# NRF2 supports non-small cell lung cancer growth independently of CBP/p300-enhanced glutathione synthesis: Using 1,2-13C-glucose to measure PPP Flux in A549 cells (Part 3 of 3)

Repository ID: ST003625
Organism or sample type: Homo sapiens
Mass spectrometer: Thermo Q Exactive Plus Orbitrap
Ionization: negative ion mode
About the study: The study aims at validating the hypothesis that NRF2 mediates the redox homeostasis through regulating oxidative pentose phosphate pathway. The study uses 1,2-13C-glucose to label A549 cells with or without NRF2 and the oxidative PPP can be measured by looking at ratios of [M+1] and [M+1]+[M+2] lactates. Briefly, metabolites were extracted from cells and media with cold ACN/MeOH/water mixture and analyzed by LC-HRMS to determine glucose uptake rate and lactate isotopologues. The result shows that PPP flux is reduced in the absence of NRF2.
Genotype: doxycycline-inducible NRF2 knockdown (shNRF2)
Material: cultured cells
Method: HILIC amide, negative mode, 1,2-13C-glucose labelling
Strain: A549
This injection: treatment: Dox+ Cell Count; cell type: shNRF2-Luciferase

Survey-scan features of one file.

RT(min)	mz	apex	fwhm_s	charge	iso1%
3.27	135.970	6.3e5	11	-	-
3.27	168.835	6.3e5	2	-	-
3.27	171.831	5.9e5	2	-	-
3.27	170.023	5.7e5	4	-	-
3.27	153.868	5.5e5	2	-	-
3.27	84.950	5.3e5	4	-	-
3.27	129.055	4.7e5	18	-	-
3.27	326.760	4.6e5	2	-	-
3.27	144.102	3.9e5	4	-	-
3.27	328.757	3.5e5	2	-	-
3.27	239.077	3.4e5	2	-	-
3.27	160.935	3.4e5	1	-	-
3.27	155.865	3.3e5	2	-	-
3.27	185.118	3.2e5	12	-	-
3.27	175.001	3.1e5	2	-	-
3.27	174.963	3.0e5	2	-	-
3.27	61.017	3.2e6	1	-	-
3.27	65.013	2.2e6	2	-	-
3.27	112.984	2.1e6	1	-	-
3.27	172.829	5.9e5	1	-	-
3.27	401.078	5.4e5	2	-	-
3.27	119.016	4.3e5	9	-	-
3.28	255.233	1.6e6	7	1	19
3.28	102.956	1.4e6	2	-	-
3.28	116.927	3.2e6	2	-	-
3.28	117.928	3.3e5	1	-	-
3.29	61.017	2.6e6	1	-	-
3.29	116.933	1.3e6	11	-	-
3.29	125.899	1.0e6	8	-	-
3.29	127.896	4.9e5	12	-	-
3.29	102.956	1.4e6	1	-	-
3.29	248.986	3.3e5	16	-	-
3.30	184.072	6.6e5	2	-	-
3.30	280.011	5.5e5	2	1	26
3.30	158.911	3.1e5	11	-	-
3.30	114.935	2.8e6	5	-	-
3.30	212.979	2.6e6	13	-	-
3.30	146.965	1.7e6	3	-	-
3.30	89.023	4.6e6	1	-	-
3.30	104.953	4.9e5	5	-	-
3.31	121.943	3.5e5	3	-	-
3.31	94.924	1.6e6	2	-	-
3.31	119.946	1.1e6	3	-	-
3.31	100.932	5.5e5	6	-	-
3.31	188.041	4.0e5	5	-	-
3.32	90.026	6.1e5	1	-	-
3.32	187.037	4.3e5	5	-	-
3.33	134.046	5.1e6	7	-	-
3.33	146.982	1.8e6	1	-	-
3.33	166.050	5.2e5	4	-	-
3.33	92.927	1.9e6	1	-	-
3.34	140.985	5.5e5	13	-	-
3.34	61.017	1.4e6	2	-	-
3.34	92.033	1.0e6	2	-	-
3.34	200.092	8.2e5	2	-	-
3.34	103.002	4.0e5	3	-	-
3.35	174.001	3.6e6	7	-	-
3.35	148.989	1.2e6	11	-	-
3.35	337.906	5.1e5	10	-	-
3.36	176.008	2.1e6	7	-	-
3.36	114.935	2.6e6	1	-	-
3.36	152.064	4.8e5	3	-	-
3.36	244.103	4.3e5	2	-	-
3.36	242.096	3.8e5	3	-	-
3.38	150.986	4.0e5	6	-	-
3.38	114.935	2.2e6	6	-	-
3.38	324.993	5.1e5	9	-	-
3.38	243.968	3.1e5	6	-	-
3.39	189.048	3.6e6	9	1	9
3.39	146.982	1.9e6	9	1	7
3.39	330.117	1.1e6	3	1	13
3.39	245.975	3.5e5	7	-	-
3.39	187.041	3.1e6	8	-	-
3.39	125.899	1.0e6	2	-	-
3.39	188.052	9.3e5	9	-	-
3.39	254.080	8.8e5	3	-	-
3.39	186.045	8.2e5	8	-	-
3.39	332.124	5.8e5	3	-	-
3.39	202.108	4.5e5	3	-	-
3.39	256.077	3.0e5	2	-	-
3.40	134.046	4.2e6	2	-	-
3.41	357.068	3.6e5	7	-	-
3.42	243.099	5.5e5	3	-	-
3.42	243.062	3.8e5	4	-	-
3.42	151.060	9.9e5	4	-	-
3.42	309.054	4.6e5	8	-	-
3.43	123.901	2.7e6	3	-	-
3.43	307.047	6.3e5	8	-	-
3.43	222.030	4.2e5	3	-	-
3.43	315.096	3.8e5	3	-	-
3.43	276.085	4.2e6	3	1	14
3.43	232.059	2.8e6	3	1	12
3.43	278.092	2.3e6	3	1	15
3.43	147.044	1.4e6	4	1	11
3.43	241.093	5.7e5	4	-	-
3.44	204.047	1.9e6	12	-	-
3.44	125.899	9.2e5	2	-	-
3.44	246.075	5.2e5	3	-	-
3.44	327.000	3.5e5	9	-	-
3.44	346.142	7.1e5	3	-	-
